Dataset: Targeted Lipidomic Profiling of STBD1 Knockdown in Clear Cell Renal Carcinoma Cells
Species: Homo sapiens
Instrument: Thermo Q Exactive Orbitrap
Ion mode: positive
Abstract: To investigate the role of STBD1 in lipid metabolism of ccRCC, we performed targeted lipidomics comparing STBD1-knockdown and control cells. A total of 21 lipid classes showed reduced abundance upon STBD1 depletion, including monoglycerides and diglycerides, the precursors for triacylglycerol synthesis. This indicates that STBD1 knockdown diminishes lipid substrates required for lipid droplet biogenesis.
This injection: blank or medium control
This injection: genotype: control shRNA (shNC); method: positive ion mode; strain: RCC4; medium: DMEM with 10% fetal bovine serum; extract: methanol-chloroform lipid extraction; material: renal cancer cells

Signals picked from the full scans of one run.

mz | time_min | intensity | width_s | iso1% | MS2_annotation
605.5500 | 10.93 | 5.3e5 | 9 | 47 | C39H73O4+
640.6245 | 10.98 | 7.2e5 | 8 | 43 |
830.6486 | 10.98 | 6.1e5 | 6 | 50 |
610.5406 | 11.09 | 6.3e6 | 6 | 40 |
626.5145 | 11.09 | 6.5e5 | 8 | 41 |
565.5676 | 11.17 | 5.1e5 | 8 | 37 |
590.5492 | 11.17 | 4.6e5 | 7 | 36 |
607.6508 | 11.25 | 6.6e6 | 7 | 45 |
772.6220 | 11.25 | 5.3e5 | 17 | 50 | PC O-36:2, C44H86NO7P [M+H]+
596.5983 | 11.39 | 6.2e6 | 7 | 42 |
748.6221 | 11.39 | 1.8e6 | 20 | 49 | PC O-34:0, C42H86NO7P [M+H]+
593.6349 | 11.45 | 3.1e6 | 8 | 43 |
651.5538 | 11.45 | 8.3e5 | 8 | 40 |
758.2222 | 11.47 | 4.1e6 | 6 | 73 |
774.6375 | 11.47 | 2.5e6 | 18 | 52 | PC O-36:1, C44H88NO7P [M+H]+
796.6195 | 11.47 | 5.6e5 | 15 | 48 |
730.5749 | 11.50 | 2.4e6 | 10 | 46 |
994.7171 | 11.50 | 1.0e6 | 6 | 55 | C54H101NO13 [M+Na]+
972.7353 | 11.50 | 8.4e5 | 6 | 63 |
752.5570 | 11.50 | 6.4e5 | 10 | 42 | C41H80NNaO7P+
621.6661 | 11.55 | 1.5e6 | 6 | 47 |
591.4964 | 11.58 | 6.2e6 | 8 | 41 |
622.6138 | 11.58 | 1.3e6 | 7 | 43 |
1160.0037 | 11.61 | 5.8e5 | 8 | 78 |
835.6669 | 11.64 | 5.3e5 | 13 | 52 |
813.6850 | 11.66 | 1.9e6 | 11 | 52 | C47H93N2O6P [M+H]+
617.5120 | 11.69 | 2.9e6 | 8 | 42 |
732.5903 | 11.69 | 9.8e5 | 10 | 51 |
667.5279 | 11.69 | 5.6e5 | 6 | 47 |
739.7166 | 11.69 | 4.5e5 | 8 | 55 |
633.4861 | 11.69 | 4.1e5 | 10 | 40 |
717.7350 | 11.72 | 9.8e6 | 8 | 52 |
359.3709 | 11.72 | 8.5e5 | 8 | 54 |
787.6693 | 11.72 | 6.3e5 | 10 | 50 |
643.5277 | 11.74 | 1.1e6 | 8 | 42 |
816.6485 | 11.74 | 8.4e5 | 19 | 46 | PC 38:1, C46H90NO8P [M+H]+
832.6643 | 11.93 | 7.0e6 | 6 | 54 |
810.6825 | 11.93 | 2.2e6 | 6 | 52 | HexCer 42:2;O2, C48H91NO8 [M+H]+
792.6715 | 11.93 | 1.0e6 | 6 | 55 |
616.5645 | 11.93 | 5.5e5 | 6 | 44 |
635.6819 | 11.93 | 4.7e5 | 8 | 45 |
463.4485 | 11.99 | 7.5e6 | 8 | 30 |
806.6486 | 11.99 | 3.9e6 | 7 | 50 |
784.6668 | 11.99 | 1.2e6 | 7 | 49 | HexCer 40:1;O2, C46H89NO8 [M+H]+
766.6559 | 11.99 | 6.4e5 | 7 | 49 |
668.5959 | 12.01 | 9.2e5 | 8 | 47 |
815.7013 | 12.07 | 6.0e5 | 11 | 55 | C47H95N2O6P [M+H]+
660.6779 | 12.18 | 1.1e6 | 8 | 47 |
834.6802 | 12.32 | 2.3e6 | 7 | 52 |
812.6986 | 12.32 | 9.3e5 | 7 | 54 |
1136.8048 | 12.32 | 4.9e5 | 7 | 71 |
1158.7865 | 12.32 | 4.5e5 | 7 | 65 |
808.6641 | 12.37 | 1.5e6 | 6 | 51 |
786.6822 | 12.37 | 6.7e5 | 6 | 53 |
832.2412 | 12.40 | 1.2e7 | 7 | 83 |
859.2518 | 12.40 | 2.1e6 | 8 | 77 |
820.6651 | 12.54 | 5.4e5 | 8 | 49 |
996.7336 | 12.59 | 8.7e5 | 8 | 63 |
974.7518 | 12.62 | 9.0e5 | 8 | 61 |
577.5175 | 12.62 | 5.1e5 | 8 | 39 |
619.5276 | 12.71 | 7.5e6 | 6 | 42 |
624.6292 | 12.71 | 1.9e6 | 6 | 42 |
1216.0668 | 12.71 | 5.2e5 | 6 | 90 |
635.5016 | 12.71 | 4.3e5 | 10 | 40 |
647.4591 | 12.73 | 2.0e7 | 6 | 48 |
645.5435 | 12.78 | 1.4e6 | 8 | 43 |
815.7010 | 12.81 | 9.6e5 | 15 | 52 | C47H96N2O6P+
670.6111 | 12.98 | 6.2e6 | 8 | 48 |
648.6294 | 12.98 | 2.6e6 | 8 | 47 | Cer 42:2;O2, C42H81NO3 [M+H]+
630.6188 | 12.98 | 2.6e6 | 8 | 47 |
644.5954 | 13.03 | 2.6e6 | 6 | 44 |
604.6030 | 13.03 | 1.3e6 | 6 | 48 | Cer 40:1;O2, C40H79NO3 [M+H-H2O]+
622.6136 | 13.03 | 1.2e6 | 6 | 45 | Cer 40:1;O2, C40H79NO3 [M+H]+
834.6797 | 13.05 | 1.3e7 | 6 | 54 |
812.6978 | 13.05 | 4.9e6 | 6 | 52 | HexCer 42:1;O2, C48H93NO8 [M+H]+
794.6870 | 13.05 | 2.4e6 | 6 | 53 |
632.6326 | 13.05 | 6.9e5 | 10 | 45 |
850.6549 | 13.05 | 6.2e5 | 6 | 49 |
789.8040 | 13.05 | 4.8e5 | 143 | 55 |
670.6113 | 13.16 | 1.5e6 | 7 | 45 |
630.6190 | 13.16 | 5.9e5 | 7 | 42 |
648.6295 | 13.16 | 5.3e5 | 7 | 50 |
906.2600 | 13.22 | 1.6e7 | 6 | 88 |
933.2704 | 13.22 | 2.9e6 | 8 | 88 |
948.2871 | 13.22 | 5.4e5 | 8 | 77 |
947.2864 | 13.22 | 5.2e5 | 8 | - |
565.6400 | 13.30 | 5.2e6 | 8 | 44 |
672.6271 | 13.32 | 1.4e6 | 8 | 43 |
650.6452 | 13.32 | 1.2e6 | 8 | 48 |
646.6115 | 13.38 | 5.2e5 | 8 | 43 |
836.6959 | 13.40 | 2.3e6 | 8 | 54 |
814.7140 | 13.40 | 1.2e6 | 7 | 55 |
624.6297 | 13.40 | 5.3e5 | 8 | 43 |
658.6119 | 13.55 | 5.5e5 | 7 | 48 | C41H81NNaO3+
605.5488 | 13.71 | 4.4e5 | 7 | 47 |
647.5592 | 13.74 | 3.0e6 | 7 | 43 |
482.9543 | 13.82 | 3.7e6 | 8 | 66 |
980.2790 | 13.93 | 1.4e7 | 8 | 96 |
1007.2893 | 13.93 | 2.1e6 | 8 | 99 |
1021.3049 | 13.93 | 5.2e5 | 8 | 97 |
698.6423 | 13.96 | 5.6e5 | 6 | 51 |
672.6268 | 14.04 | 8.7e6 | 8 | 49 |
632.6345 | 14.04 | 4.5e6 | 6 | 49 | Cer 42:1;O2, C42H83NO3 [M+H-H2O]+
650.6450 | 14.04 | 4.2e6 | 8 | 48 | Cer 42:1;O2, C42H83NO3 [M+H]+
830.6640 | 14.04 | 6.1e5 | 8 | 48 |
1322.2663 | 14.04 | 5.7e5 | 6 | 101 |
688.6007 | 14.04 | 4.7e5 | 8 | 47 |
674.6429 | 14.40 | 1.6e6 | 7 | 44 |
652.6610 | 14.40 | 1.5e6 | 7 | 46 |
1054.2978 | 14.59 | 1.3e7 | 8 | 106 |
1081.3080 | 14.59 | 1.8e6 | 8 | 105 |
1095.3239 | 14.62 | 4.9e5 | 8 | 107 |
700.6582 | 14.92 | 4.1e5 | 7 | 48 |
533.5268 | 14.97 | 3.3e6 | 7 | 35 |
1128.3167 | 15.08 | 1.2e7 | 7 | 111 |
1155.3269 | 15.08 | 1.5e6 | 7 | 105 |
1169.3423 | 15.08 | 4.3e5 | 7 | 116 |
747.8064 | 15.11 | 6.1e5 | 6 | 57 |
550.5925 | 15.38 | 9.9e5 | 5 | - |
1202.3356 | 15.44 | 9.4e6 | 5 | 115 |
885.6731 | 15.44 | 2.0e6 | 6 | 66 |
880.7178 | 15.44 | 1.5e6 | 6 | 64 |
1230.3472 | 15.44 | 1.1e6 | 5 | 96 |
863.6912 | 15.44 | 1.1e6 | 6 | 67 |
1229.3466 | 15.44 | 8.1e5 | 5 | - |
561.5581 | 15.68 | 1.1e6 | 6 | 39 |
775.8378 | 15.71 | 5.9e5 | 6 | 55 |
1276.3553 | 15.74 | 7.1e6 | 7 | 122 |
1303.3662 | 15.74 | 5.9e5 | 7 | 128 |
794.7235 | 15.93 | 1.0e6 | 6 | 54 |
799.6788 | 15.93 | 7.2e5 | 6 | 55 |
768.7078 | 15.93 | 5.9e5 | 6 | 52 |
773.6634 | 15.93 | 4.4e5 | 6 | 59 |
1351.3752 | 15.95 | 5.7e6 | 5 | 110 |
1350.3746 | 15.95 | 4.2e6 | 5 | - |
820.7392 | 15.95 | 7.4e5 | 8 | 55 | TG 48:2, C51H94O6 [M+NH4]+
825.6944 | 15.95 | 5.5e5 | 8 | 57 |
1378.3861 | 15.95 | 5.3e5 | 5 | 104 |
846.7549 | 16.01 | 4.7e5 | 11 | 62 | TG 50:3, C53H96O6 [M+NH4]+
719.5737 | 16.03 | 4.6e5 | 5 | - |
872.7705 | 16.06 | 5.8e5 | 10 | 67 |
877.7258 | 16.06 | 4.5e5 | 8 | 60 |
922.7862 | 16.09 | 7.3e5 | 6 | 68 |
927.7414 | 16.09 | 4.8e5 | 6 | 70 |
603.5349 | 16.09 | 4.7e5 | 10 | 44 | C39H72O5 [M+H-H2O]+
803.8691 | 16.17 | 5.5e6 | 7 | 57 |
1425.3931 | 16.17 | 3.5e6 | 5 | 116 |
1424.3922 | 16.17 | 2.5e6 | 5 | - |
924.8017 | 16.22 | 1.6e6 | 8 | 60 | TG 56:6, C59H102O6 [M+NH4]+
929.7576 | 16.22 | 9.5e5 | 9 | 62 |
903.7428 | 16.22 | 6.4e5 | 8 | 78 |
898.7857 | 16.25 | 1.6e6 | 8 | 46 |
950.8168 | 16.25 | 8.1e5 | 9 | 59 | TG 58:7, C61H104O6 [M+NH4]+
829.7985 | 16.27 | 2.6e8 | 6 | 56 |
834.7534 | 16.27 | 2.2e7 | 6 | 57 |
570.5473 | 16.27 | 1.9e7 | 6 | 35 |
828.7927 | 16.27 | 1.8e7 | 6 | - |
523.4722 | 16.27 | 6.9e6 | 6 | 38 | C33H63O4+
913.8922 | 16.27 | 3.6e6 | 6 | 61 |
871.8456 | 16.27 | 3.6e6 | 6 | 64 |
857.8312 | 16.27 | 3.1e6 | 6 | 61 |
899.8763 | 16.27 | 3.1e6 | 6 | 58 |
850.7277 | 16.27 | 2.3e6 | 6 | 50 |
569.5409 | 16.27 | 1.9e6 | 4 | - |
856.8102 | 16.27 | 1.9e6 | 6 | - |
885.8608 | 16.27 | 1.7e6 | 8 | 52 |
843.8135 | 16.27 | 1.5e6 | 6 | 61 |
833.7467 | 16.27 | 1.5e6 | 8 | - |
855.8127 | 16.27 | 7.8e5 | 4 | - |
902.7411 | 16.27 | 6.3e5 | 6 | - |
892.7123 | 16.27 | 5.9e5 | 4 | - |
822.7546 | 16.30 | 9.9e6 | 6 | 64 | TG 48:1, C51H96O6 [M+NH4]+
848.7700 | 16.30 | 8.8e6 | 6 | 62 | TG 50:2, C53H98O6 [M+NH4]+
796.7391 | 16.30 | 5.1e6 | 6 | 51 | TG 46:0, C49H94O6 [M+NH4]+
827.7104 | 16.30 | 1.2e6 | 8 | 54 |
551.5037 | 16.30 | 5.9e5 | 6 | 44 |
577.5192 | 16.30 | 5.4e5 | 8 | - | C37H69O4+
801.6944 | 16.30 | 5.0e5 | 6 | 46 | C49H94O6 [M+Na]+
874.7860 | 16.32 | 3.8e6 | 6 | 58 |
1502.4090 | 16.32 | 1.8e6 | 5 | 70 |
853.7257 | 16.32 | 1.8e6 | 6 | 61 |
699.6650 | 16.32 | 7.5e5 | 5 | 46 |
879.7411 | 16.35 | 1.5e6 | 11 | 66 |
900.8016 | 16.38 | 1.4e6 | 13 | 71 |
905.7566 | 16.38 | 8.0e5 | 10 | 60 |
862.7861 | 16.46 | 1.8e6 | 6 | 59 |
836.7701 | 16.46 | 1.6e6 | 6 | 57 | TG 49:1, C52H98O6 [M+NH4]+
867.7414 | 16.46 | 8.1e5 | 6 | 56 |
841.7257 | 16.46 | 7.3e5 | 6 | 58 |
888.8017 | 16.46 | 7.3e5 | 8 | 67 | TG 53:3, C56H102O6 [M+NH4]+
810.7548 | 16.46 | 5.9e5 | 8 | 60 |
952.8329 | 16.49 | 1.8e6 | 7 | 70 | TG 58:6, C61H106O6 [M+NH4]+
1573.4309 | 16.49 | 1.4e6 | 5 | 126 |
926.8174 | 16.49 | 1.2e6 | 13 | 65 | TG 56:5, C59H104O6 [M+NH4]+
1572.4296 | 16.49 | 8.8e5 | 5 | - |
978.8486 | 16.49 | 7.9e5 | 7 | 71 | TG 60:7, C63H108O6 [M+NH4]+
957.7882 | 16.49 | 7.7e5 | 7 | 70 | C61H106O6 [M+Na]+
931.7727 | 16.49 | 6.0e5 | 13 | 67 | C59H104NaO6+
453.2290 | 16.51 | 5.8e5 | 245 | - |
831.9005 | 16.54 | 2.7e6 | 6 | 62 |
850.7860 | 16.59 | 3.4e7 | 6 | 62 |
876.8017 | 16.59 | 3.3e7 | 6 | 64 | TG 52:2, C55H102O6 [M+NH4]+
824.7703 | 16.59 | 1.8e7 | 5 | 58 |
902.8173 | 16.59 | 1.0e7 | 8 | 66 | TG 54:3, C57H104O6 [M+NH4]+
855.7412 | 16.59 | 6.7e6 | 6 | 53 |
881.7569 | 16.59 | 6.2e6 | 8 | 64 |
577.5192 | 16.59 | 3.2e6 | 6 | 43 | C37H69O4+
551.5034 | 16.59 | 2.6e6 | 6 | 42 | C35H67O4+
1647.4483 | 16.59 | 1.2e6 | 5 | 103 |
892.8329 | 16.59 | 1.1e6 | 6 | 50 |
603.5349 | 16.59 | 1.1e6 | 6 | 38 | C39H71O4+
934.8796 | 16.59 | 9.2e5 | 6 | 61 |
960.8953 | 16.59 | 7.6e5 | 8 | 86 |
918.8489 | 16.59 | 6.8e5 | 8 | 73 |
920.8621 | 16.59 | 6.6e5 | 6 | 67 |
946.8795 | 16.59 | 5.8e5 | 6 | 46 |
906.8475 | 16.59 | 5.1e5 | 6 | 52 |
897.7310 | 16.59 | 5.1e5 | 8 | 51 |
871.7155 | 16.59 | 4.9e5 | 8 | 52 |
829.7256 | 16.62 | 3.6e6 | 5 | 52 |
907.7725 | 16.62 | 2.1e6 | 8 | 55 |
908.8632 | 16.62 | 5.7e5 | 5 | 51 |
928.8326 | 16.65 | 8.9e5 | 11 | 70 | TG 56:4, C59H106O6 [M+NH4]+
369.3514 | 16.65 | 6.1e5 | 6 | - | C27H45+
910.8222 | 16.65 | 4.2e5 | 10 | 73 |
890.8173 | 16.73 | 2.4e6 | 7 | 70 | TG 53:2, C56H104O6 [M+NH4]+
869.7570 | 16.73 | 1.0e6 | 7 | 58 |
895.7727 | 16.73 | 8.2e5 | 7 | 63 |
916.8326 | 16.73 | 6.7e5 | 8 | 79 | TG 55:3, C58H106O6 [M+NH4]+
813.7306 | 16.73 | 6.2e5 | 7 | - |
843.7415 | 16.73 | 4.2e5 | 7 | 53 |
864.8017 | 16.75 | 3.4e6 | 8 | 58 | TG 51:1, C54H102O6 [M+NH4]+
838.7859 | 16.75 | 1.5e6 | 8 | 66 | TG 49:0, C52H100O6 [M+NH4]+
954.8484 | 16.75 | 1.5e6 | 6 | 69 |
980.8641 | 16.75 | 1.0e6 | 8 | 78 | TG 60:6, C63H110O6 [M+NH4]+
808.7754 | 16.75 | 7.6e5 | 6 | 54 |
834.7909 | 16.75 | 6.4e5 | 6 | 59 |
537.5246 | 16.75 | 5.7e5 | 6 | 38 |
563.5400 | 16.75 | 4.4e5 | 8 | 36 |
369.3514 | 16.81 | 5.9e7 | 6 | 31 |
1338.2788 | 16.81 | 2.3e6 | 6 | 98 |
680.6330 | 16.81 | 1.9e6 | 6 | - |
663.4541 | 16.81 | 4.3e5 | 279 | - | Tris(2,4-di-tert-butylphenyl)phosphate, C42H63O4P [M+H]+
338.3417 | 16.84 | 6.3e5 | 269 | 30 | C22H43NO [M+H]+
878.8173 | 16.86 | 4.8e7 | 6 | 62 | TG 52:1, C55H104O6 [M+NH4]+
852.8017 | 16.86 | 3.0e7 | 5 | 60 |
904.8327 | 16.86 | 2.5e7 | 6 | 66 | TG 54:2, C57H106O6 [M+NH4]+
883.7724 | 16.86 | 8.1e6 | 6 | 60 |
909.7881 | 16.86 | 4.2e6 | 6 | 64 |
930.8485 | 16.86 | 4.1e6 | 6 | 66 |
579.5350 | 16.86 | 3.2e6 | 5 | 48 | C37H71O4+
605.5504 | 16.86 | 2.0e6 | 6 | 49 |
551.5035 | 16.86 | 1.8e6 | 6 | 34 | C35H67O4+
577.5191 | 16.86 | 1.7e6 | 6 | 32 | C37H69O4+
817.9212 | 16.86 | 1.1e6 | 5 | 55 |
962.9107 | 16.86 | 1.1e6 | 5 | 58 | C61H120NO6+
920.8632 | 16.86 | 8.3e5 | 6 | 63 |
935.8042 | 16.86 | 6.7e5 | 6 | 68 |
948.8948 | 16.86 | 6.5e5 | 11 | 86 |
899.7456 | 16.86 | 5.1e5 | 5 | 48 |
415.2116 | 16.86 | 5.0e5 | 283 | - | C24H31O6+
946.8783 | 16.86 | 4.8e5 | 6 | 67 |
934.8806 | 16.86 | 4.7e5 | 10 | 54 |
988.9270 | 16.86 | 4.7e5 | 5 | 79 |
603.5344 | 16.86 | 4.6e5 | 8 | 51 | C39H71O4+
938.8535 | 16.86 | 4.5e5 | 10 | 63 |
857.7568 | 16.89 | 5.3e6 | 5 | 59 |
936.8947 | 16.89 | 8.2e5 | 6 | 80 |
894.8471 | 16.89 | 8.0e5 | 6 | - |
922.8782 | 16.89 | 7.1e5 | 6 | - |
956.8639 | 16.89 | 5.5e5 | 10 | 79 | TG 58:4, C61H110O6 [M+NH4]+
912.8379 | 16.89 | 5.1e5 | 8 | 65 |
862.8226 | 16.97 | 2.4e6 | 6 | 58 | C55H104O5 [M+NH4]+
892.8326 | 16.97 | 2.2e6 | 6 | 68 | TG 53:1, C56H106O6 [M+NH4]+
918.8482 | 16.97 | 1.4e6 | 6 | 69 | TG 55:2, C58H108O6 [M+NH4]+
589.5556 | 16.97 | 8.7e5 | 6 | 50 |
897.7880 | 16.97 | 6.1e5 | 6 | 64 | C56H106O6 [M+Na]+
982.8793 | 16.97 | 4.4e5 | 8 | 60 |
537.5242 | 17.00 | 5.4e6 | 6 | 40 |
836.8068 | 17.00 | 5.3e6 | 6 | 57 |
563.5400 | 17.00 | 4.2e6 | 6 | 39 |
841.7620 | 17.00 | 3.1e6 | 6 | 57 |
810.7912 | 17.00 | 2.6e6 | 6 | 58 | TG O-48:0, C51H100O5 [M+NH4]+
815.7464 | 17.00 | 2.1e6 | 6 | 58 |
866.8169 | 17.00 | 1.3e6 | 8 | 63 |
867.7775 | 17.00 | 1.2e6 | 6 | 66 |
565.5540 | 17.00 | 5.0e5 | 6 | 42 |
958.8799 | 17.07 | 1.5e6 | 8 | 69 | TG 58:3, C61H112O6 [M+NH4]+
937.8196 | 17.07 | 1.2e6 | 5 | 65 |
880.8331 | 17.10 | 1.8e7 | 5 | 61 | TG 52:0, C55H106O6 [M+NH4]+
906.8486 | 17.10 | 1.4e7 | 6 | 61 | TG 54:1, C57H108O6 [M+NH4]+
932.8643 | 17.10 | 4.9e6 | 6 | 69 | TG 56:2, C59H110O6 [M+NH4]+
885.7881 | 17.10 | 4.0e6 | 6 | 57 |
911.8037 | 17.10 | 3.0e6 | 6 | 64 |
579.5349 | 17.10 | 1.8e6 | 6 | 40 | C37H71O4+
607.5663 | 17.10 | 7.8e5 | 8 | - |
964.9262 | 17.10 | 7.1e5 | 5 | 64 |
605.5506 | 17.10 | 7.0e5 | 6 | 42 | C39H73O4+
990.9420 | 17.10 | 6.1e5 | 6 | 62 |
940.8692 | 17.10 | 6.0e5 | 6 | 77 |
950.9105 | 17.10 | 5.5e5 | 8 | 54 |
922.8782 | 17.10 | 4.7e5 | 8 | 63 |
850.8224 | 17.10 | 4.4e5 | 6 | 63 |
764.5747 | 17.10 | 4.3e5 | 332 | - |
984.8946 | 17.10 | 4.1e5 | 6 | 80 |
369.3515 | 17.13 | 1.2e6 | 7 | 26 |
920.8637 | 17.18 | 5.1e5 | 8 | 71 | TG 55:1, C58H110O6 [M+NH4]+
946.8799 | 17.18 | 4.2e5 | 6 | 68 | TG 57:2, C60H112O6 [M+NH4]+
864.8382 | 17.21 | 4.7e6 | 5 | 64 |
591.5713 | 17.21 | 3.0e6 | 5 | 41 |
869.7933 | 17.21 | 2.4e6 | 6 | 59 |
890.8538 | 17.21 | 8.4e5 | 6 | 78 |
847.8118 | 17.21 | 5.8e5 | 5 | - | C55H107O5+
565.5556 | 17.24 | 5.1e6 | 6 | 42 |
838.8225 | 17.24 | 3.0e6 | 6 | 60 |
843.7776 | 17.24 | 2.3e6 | 6 | 60 |
537.5242 | 17.24 | 9.0e5 | 6 | 33 |
934.8800 | 17.29 | 3.4e6 | 5 | 65 |
960.8956 | 17.29 | 3.3e6 | 6 | 68 | TG 58:2, C61H114O6 [M+NH4]+
986.9110 | 17.29 | 1.2e6 | 6 | 73 | TG 60:3, C63H116O6 [M+NH4]+
965.8507 | 17.29 | 7.0e5 | 6 | 68 |
908.8645 | 17.32 | 3.4e6 | 7 | 63 | TG 54:0, C57H110O6 [M+NH4]+
939.8352 | 17.32 | 7.1e5 | 7 | 65 |
892.8698 | 17.43 | 1.0e6 | 6 | 67 |
565.5558 | 17.43 | 7.4e5 | 5 | 41 |
619.6029 | 17.43 | 5.2e5 | 6 | 38 |
897.8250 | 17.43 | 4.8e5 | 6 | 60 | C57H110NaO5+
866.8541 | 17.45 | 1.4e6 | 5 | 59 |
593.5871 | 17.45 | 1.3e6 | 5 | 44 |
871.8093 | 17.45 | 7.1e5 | 5 | 63 |
988.9271 | 17.48 | 2.5e6 | 6 | 74 | TG 60:2, C63H118O6 [M+NH4]+
1014.9427 | 17.48 | 6.0e5 | 6 | 78 | TG 62:3, C65H120O6 [M+NH4]+
993.8824 | 17.48 | 4.5e5 | 6 | 70 |
962.9116 | 17.51 | 3.4e6 | 6 | 71 | TG 58:1, C61H116O6 [M+NH4]+
936.8961 | 17.51 | 1.8e6 | 5 | 69 |
967.8667 | 17.51 | 5.4e5 | 6 | 68 |
1016.9587 | 17.64 | 8.8e5 | 7 | 71 | TG 62:2, C65H122O6 [M+NH4]+
990.9431 | 17.67 | 2.6e6 | 7 | 71 | TG 60:1, C63H120O6 [M+NH4]+
964.9276 | 17.70 | 1.7e6 | 5 | 67 | TG 58:0, C61H118O6 [M+NH4]+
992.9590 | 17.83 | 8.3e5 | 5 | 71 |
1018.9747 | 17.83 | 6.4e5 | 7 | 71 | TG 62:1, C65H124O6 [M+NH4]+
369.3518 | 18.05 | 4.7e5 | 7 | - |
453.2290 | 20.32 | 1.7e6 | 21 | 15 |
352.1083 | 20.32 | 8.4e5 | 21 | 8 |
294.9518 | 20.32 | 4.3e5 | 19 | - |
439.2134 | 20.35 | 9.8e5 | 26 | 14 |
789.8037 | 20.48 | 7.3e6 | 7 | 51 |
395.4054 | 20.48 | 2.4e6 | 5 | 53 |
863.8770 | 20.48 | 1.4e6 | 7 | 62 |
736.7771 | 20.48 | 1.2e6 | 5 | 59 |
811.7855 | 20.48 | 1.1e6 | 7 | 55 |
432.4421 | 20.48 | 9.8e5 | 5 | 60 |
850.7179 | 20.48 | 4.4e5 | 5 | 65 |
226.9514 | 20.51 | 9.9e5 | 15 | 4 |
430.9141 | 20.54 | 6.5e5 | 15 | 9 |
362.9264 | 20.54 | 6.0e5 | 15 | 5 |
